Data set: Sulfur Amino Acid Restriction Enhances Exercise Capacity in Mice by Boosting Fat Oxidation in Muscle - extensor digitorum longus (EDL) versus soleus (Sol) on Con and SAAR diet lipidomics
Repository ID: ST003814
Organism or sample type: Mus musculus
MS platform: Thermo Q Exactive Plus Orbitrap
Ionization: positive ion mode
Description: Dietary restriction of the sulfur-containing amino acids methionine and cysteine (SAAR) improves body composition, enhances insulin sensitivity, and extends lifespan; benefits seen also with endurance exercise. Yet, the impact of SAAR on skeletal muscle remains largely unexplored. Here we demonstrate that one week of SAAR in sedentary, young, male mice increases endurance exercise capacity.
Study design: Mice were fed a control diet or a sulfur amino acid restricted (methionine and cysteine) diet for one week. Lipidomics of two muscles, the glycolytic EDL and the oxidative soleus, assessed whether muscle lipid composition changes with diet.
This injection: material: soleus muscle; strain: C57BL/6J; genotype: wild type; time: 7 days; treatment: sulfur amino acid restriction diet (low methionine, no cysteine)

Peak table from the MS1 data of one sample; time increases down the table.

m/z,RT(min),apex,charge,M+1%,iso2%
708.649,16.60,7.9e5,1,41,-
840.691,16.60,7.0e5,1,56,-
807.474,16.60,6.8e5,1,48,-
538.881,16.60,5.7e5,-,-,-
600.556,16.60,5.4e5,-,-,-
595.941,16.60,5.3e5,-,-,-
381.299,16.60,5.2e5,-,-,-
802.654,16.60,5.2e5,1,43,-
760.621,16.60,4.9e5,1,50,-
958.733,16.60,4.6e5,1,64,-
666.687,16.60,4.4e5,1,50,-
813.621,16.60,4.4e5,-,-,-
848.667,16.60,4.0e5,-,-,-
773.649,16.60,3.2e5,-,-,-
938.765,16.62,1.1e6,1,65,18
580.545,16.62,5.6e5,1,38,-
856.679,16.62,4.0e5,1,71,-
590.586,16.62,4.0e5,-,-,-
772.643,16.62,3.9e5,-,-,-
667.526,16.64,2.4e6,1,43,-
597.936,16.64,2.4e6,-,-,-
722.629,16.64,2.3e6,1,56,11
341.304,16.64,2.2e6,1,23,-
734.628,16.64,1.7e6,1,53,-
947.910,16.64,1.5e6,1,58,19
680.582,16.64,1.3e6,1,42,-
645.545,16.64,1.1e6,1,51,-
657.506,16.64,1.0e6,1,65,-
708.612,16.64,9.3e5,1,44,-
868.723,16.64,8.2e5,-,-,-
744.649,16.64,6.8e5,1,56,-
337.273,16.64,6.1e5,-,-,-
712.586,16.67,1.2e6,1,46,-
736.646,16.67,5.6e5,1,53,-
690.603,16.67,5.3e5,1,55,-
818.718,16.69,2.1e6,1,25,-
794.685,16.69,1.8e6,1,53,-
726.566,16.69,8.4e5,1,47,-
595.650,16.69,6.6e5,1,42,-
567.477,16.69,4.9e5,-,-,-
